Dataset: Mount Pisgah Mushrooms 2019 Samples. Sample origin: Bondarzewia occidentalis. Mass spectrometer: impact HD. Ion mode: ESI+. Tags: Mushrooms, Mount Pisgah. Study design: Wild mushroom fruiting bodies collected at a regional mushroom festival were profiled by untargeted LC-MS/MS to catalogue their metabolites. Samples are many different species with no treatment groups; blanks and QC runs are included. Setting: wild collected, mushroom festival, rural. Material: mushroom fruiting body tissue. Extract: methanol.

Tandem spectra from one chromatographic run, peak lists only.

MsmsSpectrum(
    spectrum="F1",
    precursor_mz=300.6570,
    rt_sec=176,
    data=[(84.0508,476),(109.0721,302),(110.0426,389),(127.0070,999),(130.0605,337),(131.0615,320),(144.0578,687),(155.0813,437),(156.0538,333),(164.1087,605),(166.1109,447),(173.1109,299),(183.0948,409),(185.0786,454),(186.0841,966),(187.0686,354),(187.0914,390),(203.0860,449),(217.1049,657),(227.0897,383),(229.1053,320),(230.1365,559),(238.1644,587),(244.1163,537),(245.1024,426),(247.1167,424),(248.1490,409),(256.1163,527),(256.1756,497),(258.1311,410),(260.1476,433),(273.1471,368),(283.1942,320),(284.1486,347),(285.1826,986),(298.1677,918)]
)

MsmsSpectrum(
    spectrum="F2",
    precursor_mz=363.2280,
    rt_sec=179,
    data=[(84.0503,52),(93.0402,39),(95.0575,49),(105.0407,37),(109.0733,47),(110.0440,33),(111.0524,35),(120.0537,53),(133.0767,43),(136.0372,168),(137.0213,102),(137.0710,39),(155.0833,35),(157.0631,34),(193.0403,104),(214.1049,36),(231.1323,999),(232.1354,154),(270.1353,38)]
)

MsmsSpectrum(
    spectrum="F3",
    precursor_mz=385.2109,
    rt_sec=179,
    data=[(84.0488,35),(110.0429,51),(127.0067,55),(174.0803,118),(185.0769,52),(186.0835,42),(195.0793,206),(211.0750,47),(214.1281,47),(322.1781,63),(324.1977,47),(340.1876,51),(366.2201,37),(368.1855,32),(383.1946,999),(385.2114,324)]
)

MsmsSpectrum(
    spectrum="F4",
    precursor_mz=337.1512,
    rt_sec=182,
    data=[(83.0547,6),(84.0511,6),(86.0658,6),(91.0248,6),(109.0368,5),(110.0432,6),(123.0173,8),(125.9995,6),(127.0080,11),(129.0764,6),(136.0508,29),(145.0792,7),(165.0348,6),(166.0670,7),(166.1132,7),(173.1098,6),(185.0766,15),(186.0862,8),(211.0400,107),(212.0420,8),(213.0536,8),(242.1001,9),(272.1494,8),(274.1275,14),(285.1837,5),(293.1590,17),(300.1457,7),(303.1967,6),(318.1575,7),(319.1919,6),(320.1759,6),(321.2022,7),(335.1863,7),(337.1514,999)]
)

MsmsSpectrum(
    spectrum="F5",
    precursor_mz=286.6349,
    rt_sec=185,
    data=[(125.9992,56),(127.0064,999),(128.0089,60),(129.0022,36),(130.0243,265),(139.0078,53),(140.0157,40),(144.0559,58),(147.0922,60),(158.0731,48),(166.1122,165),(182.0876,70),(185.0772,176),(186.0852,922),(187.0881,88),(192.0452,121),(197.1128,371),(198.1116,108),(199.1159,59),(200.1227,89),(206.0619,37),(212.1265,61),(213.1330,51),(214.1402,588),(215.1432,91),(226.1417,37),(230.0777,258),(232.0795,55),(238.1435,32),(240.1576,59),(242.0637,34),(252.1584,43),(256.0815,116),(270.0988,39),(280.1547,66),(284.1132,33)]
)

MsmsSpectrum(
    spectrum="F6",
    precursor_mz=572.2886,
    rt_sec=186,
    data=[(86.0659,31),(122.0007,33),(127.0063,63),(157.0629,41),(166.1121,137),(186.0853,256),(187.0868,34),(197.1122,50),(199.0942,168),(200.1004,58),(214.1406,64),(216.1562,57),(230.0787,56),(273.1695,32),(282.1720,67),(291.1807,50),(299.1995,423),(300.2025,84),(313.2160,75),(325.1779,39),(326.1658,41),(343.1915,678),(344.1937,180),(383.1842,38),(401.2667,31),(412.1802,55),(425.2306,72),(469.2223,35),(484.3062,847),(485.3099,315),(486.3083,65),(528.2970,999),(529.2999,389),(530.2994,77),(531.2976,44),(572.2877,105)]
)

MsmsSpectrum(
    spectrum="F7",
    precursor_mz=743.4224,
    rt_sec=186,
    data=[(86.0663,36),(130.0243,41),(147.0522,80),(195.0785,31),(246.1279,46),(326.1584,49),(380.1961,35),(381.1795,205),(382.1842,43),(383.1956,999),(384.1997,185),(385.2085,120),(453.2029,63),(621.2975,68)]
)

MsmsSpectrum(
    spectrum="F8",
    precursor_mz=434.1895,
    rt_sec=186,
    data=[(75.9898,95),(84.0140,35),(99.0513,55),(109.0734,53),(115.9893,42),(127.0859,180),(129.0400,43),(130.0244,50),(142.0082,38),(143.9866,52),(159.0610,999),(160.0641,100),(161.0579,40),(161.9993,255),(179.0276,234),(184.0945,35),(202.1069,142),(233.0423,80),(287.1287,237),(288.1306,46),(359.1539,84)]
)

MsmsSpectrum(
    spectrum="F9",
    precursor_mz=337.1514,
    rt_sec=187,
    data=[(95.0567,35),(105.0413,31),(109.0733,40),(110.0396,36),(120.0541,36),(127.0083,37),(128.0437,51),(164.0468,48),(168.0422,37),(171.0946,35),(173.1100,38),(175.0929,38),(177.0665,44),(186.0816,35),(187.0919,48),(189.1036,42),(196.1495,31),(211.0382,138),(214.1386,40),(230.1373,126),(245.0555,43),(248.1484,89),(256.1549,38),(260.1509,66),(272.1488,158),(273.1529,33),(274.1697,49),(280.1762,41),(284.1508,63),(285.1848,71),(286.1673,45),(302.1618,119),(304.1754,31),(319.1892,62),(320.1727,78),(337.1503,999)]
)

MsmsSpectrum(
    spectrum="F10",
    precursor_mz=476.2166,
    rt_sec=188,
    data=[(86.0664,72),(107.0577,36),(110.0437,49),(125.9991,72),(127.0067,425),(129.0760,43),(130.0235,108),(137.0217,47),(139.0082,175),(147.0554,41),(148.0361,62),(153.0181,38),(157.0773,38),(173.1103,37),(183.0960,42),(185.0779,855),(186.0833,250),(187.0750,61),(198.0863,114),(199.0912,43),(201.1069,107),(217.1049,386),(218.1076,63),(229.0708,86),(229.1039,68),(230.0753,64),(270.1328,58),(329.1557,58),(373.1494,608),(374.1515,153),(375.1548,55),(389.1468,46),(432.2250,999),(433.2295,281),(434.2301,121),(476.2162,112)]
)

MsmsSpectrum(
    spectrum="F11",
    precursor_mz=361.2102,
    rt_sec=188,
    data=[(79.0228,468),(81.0390,576),(83.0175,371),(83.0552,687),(86.0658,521),(91.0243,579),(93.0401,557),(95.0558,756),(107.0572,393),(109.0728,971),(111.0530,999),(116.0072,387),(119.0578,408),(121.0755,542),(127.0073,425),(130.0258,374),(133.0738,409),(137.0716,366),(139.0517,451),(139.0877,649),(155.0850,590),(184.0761,397),(197.1122,555),(202.0900,722),(214.1404,413),(230.1339,384),(232.1544,427),(268.0831,595),(270.1348,445),(273.1098,559),(282.1319,517),(286.1280,634),(300.1441,370),(328.1449,464),(343.1912,478),(346.1509,374)]
)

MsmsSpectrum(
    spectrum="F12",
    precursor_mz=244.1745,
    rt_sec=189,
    data=[(81.0395,54),(86.0661,51),(95.0560,105),(107.0575,33),(110.0441,40),(114.0998,60),(119.0584,40),(121.0743,49),(124.0854,70),(131.0605,40),(138.1024,37),(142.0979,336),(143.0604,47),(145.0410,35),(145.0773,48),(156.1147,233),(170.1689,57),(180.1523,84),(182.1330,110),(184.0541,60),(198.1655,999),(199.1694,103)]
)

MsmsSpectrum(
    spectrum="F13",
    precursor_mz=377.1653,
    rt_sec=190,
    data=[(84.0142,100),(109.0729,75),(122.0010,214),(127.0860,159),(130.0249,111),(142.0065,52),(159.0609,999),(160.0646,101),(161.0595,51),(185.0768,36),(186.0853,30),(188.0181,55),(230.1362,31),(375.2201,43)]
)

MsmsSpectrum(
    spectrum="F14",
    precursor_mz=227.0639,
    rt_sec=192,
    data=[(105.0411,38),(109.0741,37),(125.9996,33),(127.0065,118),(128.0358,38),(129.0432,35),(131.0586,60),(140.0269,139),(141.0466,30),(142.0546,43),(143.0602,58),(149.0720,50),(153.0475,33),(155.0635,59),(156.0679,32),(159.0557,39),(167.0382,999),(168.0398,73),(168.0709,35),(170.0548,33),(185.0497,513),(186.0539,62),(195.0373,43),(227.0642,38)]
)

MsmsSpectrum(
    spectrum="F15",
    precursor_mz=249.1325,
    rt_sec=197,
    data=[(91.0242,504),(95.0555,403),(105.0411,953),(117.0451,348),(119.0576,999),(127.0071,752),(128.0356,563),(129.0442,451),(131.0594,999),(133.0757,390),(142.0533,535),(143.0606,902),(145.0403,745),(145.0754,988),(147.0199,938),(147.0562,450),(155.0624,589),(156.0689,388),(157.0780,689),(158.0836,518),(159.0562,361),(159.0959,790),(161.0734,417),(170.0868,599),(173.1117,679),(175.0541,449),(185.0759,429),(185.1121,710),(187.0895,628),(187.1271,382),(189.0696,407),(201.1071,682),(213.1080,520),(229.1045,521),(231.1203,452),(243.1091,356)]
)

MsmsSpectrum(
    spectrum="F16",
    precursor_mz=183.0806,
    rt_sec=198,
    data=[(67.0208,239),(69.0009,52),(71.0165,69),(77.0064,203),(79.0233,95),(80.0274,44),(81.0395,127),(91.0244,639),(93.0412,219),(94.0430,45),(95.0192,126),(95.0562,999),(96.0582,32),(103.0264,76),(104.0318,41),(105.0157,173),(105.0413,101),(106.0448,38),(107.0202,73),(107.0572,46),(109.0735,220),(115.0247,36),(117.0428,103),(119.0583,296),(128.0381,56),(129.0436,40),(132.0292,55),(136.0498,41),(136.9676,36),(137.0715,160),(138.9844,32),(142.0540,36),(147.0554,110),(165.0503,37),(167.0166,41),(167.0380,49)]
)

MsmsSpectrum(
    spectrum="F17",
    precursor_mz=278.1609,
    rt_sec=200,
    data=[(91.0248,48),(95.0562,31),(103.0256,97),(105.0413,86),(117.0426,53),(118.0386,75),(119.0462,305),(120.0541,402),(127.0065,61),(129.0440,36),(130.0401,160),(132.0547,52),(143.0548,36),(144.0572,82),(156.0587,33),(158.0740,37),(185.0760,51),(186.0852,40),(187.0914,162),(188.0944,31),(203.0875,49),(204.1557,79),(214.1404,338),(215.1423,36),(231.0847,198),(232.0887,46),(232.1528,999),(233.1562,116),(259.0811,248),(260.0841,57)]
)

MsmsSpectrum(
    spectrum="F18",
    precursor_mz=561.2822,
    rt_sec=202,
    data=[(111.0536,184),(120.0543,140),(121.0766,184),(122.0003,467),(130.0245,161),(135.0916,132),(157.0623,446),(175.0765,190),(186.0854,186),(187.1275,141),(202.0822,123),(209.0986,280),(234.0276,132),(246.0728,165),(251.0546,397),(273.1713,296),(275.1853,496),(276.1890,172),(279.1441,189),(286.1667,153),(291.1823,383),(293.1964,224),(307.1387,136),(309.1929,173),(335.2071,166),(430.2180,145),(456.1921,164),(461.2388,445),(475.2193,270),(477.2355,999),(478.2415,222),(514.3260,133),(515.2639,438),(516.2707,129),(559.2645,199),(561.2830,264)]
)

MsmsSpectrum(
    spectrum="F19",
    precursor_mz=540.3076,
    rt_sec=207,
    data=[(127.0064,107),(139.0872,34),(153.0249,50),(185.0774,63),(186.0845,35),(227.0422,47),(245.0532,62),(293.1974,39),(383.1656,34),(419.2289,95),(435.2242,64),(437.2407,999),(438.2442,307),(439.2419,76),(453.2369,36),(481.2304,39),(494.2998,42),(496.3164,573),(497.3191,203),(498.3260,115)]
)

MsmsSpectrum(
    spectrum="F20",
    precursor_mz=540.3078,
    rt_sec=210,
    data=[(127.0067,185),(145.0184,113),(151.0895,31),(184.0687,30),(185.0778,120),(186.0841,52),(193.1030,32),(211.1146,47),(275.1848,31),(283.2047,36),(293.1983,138),(419.2297,140),(420.2337,56),(435.2245,87),(437.2403,999),(438.2437,298),(439.2412,92),(442.1717,37),(453.2381,37),(463.2194,35),(478.3061,54),(481.2325,92),(494.2998,90),(495.3027,41),(496.3160,616),(497.3188,203),(498.3242,78),(501.2465,38),(540.3033,32)]
)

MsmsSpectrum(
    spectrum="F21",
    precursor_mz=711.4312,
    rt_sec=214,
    data=[(177.0677,54),(365.1839,999),(366.1876,336),(367.1982,498),(368.2025,101),(369.2120,33),(381.1498,42)]
)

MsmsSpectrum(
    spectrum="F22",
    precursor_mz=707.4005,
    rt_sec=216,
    data=[(177.0676,45),(263.0670,31),(333.1913,33),(343.1891,31),(349.1573,50),(351.2034,261),(352.2077,35),(353.2196,47),(359.2237,352),(360.2248,92),(364.1978,36),(365.1375,46),(365.1845,849),(366.1873,182),(367.1986,999),(368.2016,152),(369.1915,35),(369.2074,34),(375.2013,50),(379.1645,40),(380.1959,31),(381.1557,97),(381.1789,105),(381.2140,144),(382.1806,40),(383.1702,77)]
)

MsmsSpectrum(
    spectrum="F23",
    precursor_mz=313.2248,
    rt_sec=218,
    data=[(79.0224,30),(81.0388,30),(91.0248,33),(93.0399,47),(95.0563,57),(105.0414,49),(107.0573,56),(119.0588,46),(121.0744,60),(133.0756,40),(135.0919,44),(145.0770,35),(146.0744,31),(147.0929,44),(156.0577,87),(159.0935,30),(170.0748,149),(184.0916,109),(198.1081,66),(210.1089,62),(211.1257,35),(212.1254,52),(214.1420,35),(225.1333,90),(226.1407,34),(228.1578,52),(240.1584,999),(241.1616,106),(251.1514,52),(266.1755,552),(267.1784,66),(272.1864,124),(283.2032,265),(284.2077,30),(298.2020,43)]
)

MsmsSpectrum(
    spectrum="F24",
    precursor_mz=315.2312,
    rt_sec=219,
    data=[(81.0389,36),(93.0402,52),(95.0560,41),(105.0420,32),(107.0578,41),(121.0752,42),(135.0919,42),(144.0567,566),(145.0627,33),(146.0741,37),(156.0583,88),(158.0736,32),(170.0746,156),(171.0837,31),(172.0912,34),(184.0917,122),(185.0995,34),(198.1088,58),(210.1093,74),(211.1244,34),(212.1262,63),(214.1399,31),(224.1267,30),(225.1335,78),(226.1394,45),(228.1582,60),(238.1431,35),(240.1583,999),(241.1620,166),(251.1508,58),(266.1757,499),(267.1797,78),(272.1865,127),(283.2031,238),(284.2055,33),(299.1618,61)]
)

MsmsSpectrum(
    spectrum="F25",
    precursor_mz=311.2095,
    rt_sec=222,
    data=[(81.0387,46),(91.0243,37),(93.0404,57),(95.0565,44),(105.0415,43),(107.0576,47),(119.0586,36),(121.0748,64),(133.0759,35),(135.0915,48),(145.0770,40),(147.0933,34),(159.0942,40),(266.1634,44),(277.2023,36),(281.1876,999),(282.1914,123),(283.1663,60),(309.1552,52)]
)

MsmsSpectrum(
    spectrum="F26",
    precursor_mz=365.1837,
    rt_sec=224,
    data=[(105.0418,126),(108.0534,102),(144.0560,108),(147.0922,123),(173.1104,98),(194.1344,93),(201.1096,91),(204.1194,180),(208.1136,285),(220.1185,93),(222.1319,343),(223.1323,95),(224.1455,124),(232.1523,93),(246.1353,80),(248.1489,187),(250.1641,92),(279.1123,85),(292.2137,326),(293.2031,98),(297.1255,85),(304.2147,999),(305.2172,191),(310.2245,108),(312.2213,88),(322.2265,634),(323.2289,90),(330.2315,300),(331.1453,102),(347.2601,178),(348.2433,176),(349.1588,792),(350.1646,120),(363.1712,247),(363.2553,109),(365.1838,709)]
)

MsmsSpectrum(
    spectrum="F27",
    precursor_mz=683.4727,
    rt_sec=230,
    data=[(351.2040,126),(352.2345,45),(353.2199,999),(354.2232,221)]
)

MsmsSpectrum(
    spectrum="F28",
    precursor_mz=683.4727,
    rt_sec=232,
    data=[(351.2041,131),(352.2354,79),(353.2197,999),(354.2237,212)]
)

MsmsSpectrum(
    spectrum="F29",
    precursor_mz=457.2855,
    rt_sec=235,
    data=[(83.0294,67),(83.0555,57),(84.0139,253),(95.0564,62),(101.0415,50),(102.0265,123),(107.0577,43),(111.0538,96),(119.0596,32),(121.0751,34),(125.0697,94),(129.0396,397),(130.0243,999),(131.0271,62),(132.0755,43),(135.0546,34),(139.0496,99),(145.0771,35),(147.0523,499),(148.0545,47),(153.0673,98),(156.0791,128),(157.0635,104),(163.0903,37),(171.0795,53),(186.0864,43),(188.1069,85),(229.1771,38),(247.1882,33),(257.1738,38),(267.1194,54),(272.1360,78),(275.1867,109),(276.1917,41),(293.1964,74),(455.2747,36)]
)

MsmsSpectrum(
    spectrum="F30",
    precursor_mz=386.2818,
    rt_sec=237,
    data=[(168.1524,600),(169.1561,95),(214.1617,999),(215.1650,129),(244.1379,33)]
)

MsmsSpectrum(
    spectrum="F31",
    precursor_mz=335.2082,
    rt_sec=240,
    data=[(84.9303,58),(98.0306,118),(105.0418,70),(109.0731,57),(119.0588,88),(127.0056,85),(137.0339,54),(145.0411,90),(145.0775,115),(159.0590,65),(159.0931,54),(161.0728,53),(171.0599,55),(173.1125,58),(183.0988,88),(185.0764,64),(186.0838,92),(188.1293,57),(201.1104,164),(202.1104,114),(215.1235,220),(232.1925,59),(245.0544,73),(270.1373,114),(273.1328,85),(274.1361,52),(288.1428,57),(288.1839,61),(290.1986,62),(307.1041,56),(316.2570,104),(317.1950,308),(318.1990,115),(333.1622,99),(333.1893,92),(335.2086,999)]
)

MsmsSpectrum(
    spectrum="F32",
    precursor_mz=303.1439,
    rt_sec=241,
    data=[(93.0384,35),(95.0548,37),(105.0425,34),(107.0574,61),(117.0417,27),(121.0741,40),(125.0695,55),(131.0622,28),(145.0416,104),(145.0787,28),(157.0765,41),(160.0515,34),(173.1110,83),(197.1117,27),(201.1077,63),(202.1073,48),(256.1171,36),(258.1711,36),(262.1681,38),(271.1158,838),(272.1197,51),(284.1530,31),(286.1665,104),(288.1805,31),(289.1237,34),(303.1434,999)]
)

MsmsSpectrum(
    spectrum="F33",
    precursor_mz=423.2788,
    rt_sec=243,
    data=[(81.0137,194),(83.0554,61),(109.0112,31),(111.0530,82),(127.0243,961),(128.0271,66),(149.1099,31),(157.0638,64),(228.1412,33),(377.2708,259),(378.2758,79),(405.2677,72),(406.2722,36),(421.2964,61),(423.2780,999)]
)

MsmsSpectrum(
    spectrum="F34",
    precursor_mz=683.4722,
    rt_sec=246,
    data=[(335.2087,40),(351.2042,402),(352.2075,89),(353.2198,999),(354.2233,247),(355.2265,33)]
)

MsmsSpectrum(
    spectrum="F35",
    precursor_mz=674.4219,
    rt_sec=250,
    data=[(139.0872,71),(141.0666,93),(155.0832,81),(155.1194,133),(159.0794,58),(171.0796,60),(185.0776,288),(186.0825,85),(195.1172,69),(227.1458,215),(230.0800,87),(259.1895,58),(275.1843,58),(277.2021,613),(278.2046,115),(293.1976,86),(295.2133,383),(296.2167,81),(311.2093,85),(313.2237,86),(331.1773,75),(331.2353,60),(333.1923,686),(334.1945,93),(341.2191,63),(347.1711,111),(349.1881,999),(350.1924,112),(351.2040,744),(352.2085,71),(353.2196,415),(367.2354,817),(368.2390,97),(369.1853,84),(383.1687,58),(630.4302,76)]
)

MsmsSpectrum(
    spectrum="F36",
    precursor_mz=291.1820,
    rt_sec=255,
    data=[(79.0234,30),(81.0380,49),(88.0458,185),(91.0248,39),(93.0408,42),(95.0201,47),(95.0564,49),(105.0404,43),(107.0204,44),(107.0576,58),(109.0360,37),(118.0591,42),(119.0586,56),(121.0378,43),(131.0596,47),(133.0750,60),(145.0767,54),(147.0567,30),(149.0721,51),(149.1077,33),(151.0876,41),(159.0933,38),(161.0728,48),(173.1101,31),(177.1059,40),(203.1245,56),(242.2313,999),(243.1422,44),(243.2344,142),(272.1869,31),(272.2439,56),(274.2014,37)]
)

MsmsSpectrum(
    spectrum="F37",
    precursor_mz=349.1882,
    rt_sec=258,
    data=[(79.0225,40),(81.0392,139),(83.0550,101),(93.0401,60),(95.0564,55),(107.0573,75),(111.0529,68),(123.0904,42),(125.0700,174),(126.0730,62),(131.0595,40),(135.0563,40),(153.0679,66),(157.0633,65),(163.0899,44),(167.0156,75),(171.0800,112),(172.0844,56),(173.0055,52),(185.0276,75),(191.0190,148),(203.0400,51),(209.0298,427),(210.0335,49),(211.0750,417),(227.0416,999),(228.0447,118),(231.0352,55),(245.0536,952),(246.0566,121),(257.0544,42),(263.0646,269),(264.0703,43),(276.1922,57),(294.2019,48),(349.1882,496)]
)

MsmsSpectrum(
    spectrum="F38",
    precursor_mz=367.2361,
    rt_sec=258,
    data=[(119.0592,93),(121.0733,45),(127.0072,66),(131.0597,56),(147.0917,46),(151.0886,78),(160.0880,49),(164.0889,66),(179.0858,66),(182.0860,59),(185.0264,51),(185.0761,74),(191.0182,54),(198.1996,71),(207.0938,43),(209.0298,164),(210.0328,58),(211.0447,49),(217.1022,57),(227.0427,420),(228.0495,75),(231.1224,50),(232.1185,64),(240.1398,58),(245.0541,364),(246.0538,47),(249.1258,56),(263.0620,104),(263.1548,53),(347.1791,45),(347.2603,65),(348.2120,47),(350.2260,84),(364.2953,44),(365.2192,999),(367.2344,728)]
)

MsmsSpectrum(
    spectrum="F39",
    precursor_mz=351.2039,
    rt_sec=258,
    data=[(81.0397,21),(83.0563,5),(95.0550,8),(111.0517,6),(127.0077,6),(155.0144,6),(167.0177,9),(168.0194,7),(185.0281,14),(191.0184,23),(192.0210,9),(203.0408,11),(209.0294,68),(210.0326,20),(211.0758,161),(212.0800,18),(213.0239,13),(227.0419,133),(228.0440,50),(229.0424,9),(231.0349,10),(233.0533,8),(239.0735,9),(245.0533,141),(246.0574,42),(247.0563,8),(249.0457,10),(263.0659,52),(264.0696,14),(349.1860,28),(351.2039,999)]
)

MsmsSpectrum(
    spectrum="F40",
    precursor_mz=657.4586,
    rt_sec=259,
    data=[(111.0533,49),(123.0905,49),(125.0704,87),(153.0679,67),(157.0629,137),(171.0800,303),(172.0829,36),(175.0755,52),(189.0923,45),(193.1025,34),(211.0759,37),(247.1893,43),(275.1861,273),(276.1895,58),(293.1983,371),(294.2018,72),(311.2095,59),(333.1926,636),(334.1960,90),(335.2077,39),(347.1730,34),(349.1870,77),(351.2041,999),(352.2069,114)]
)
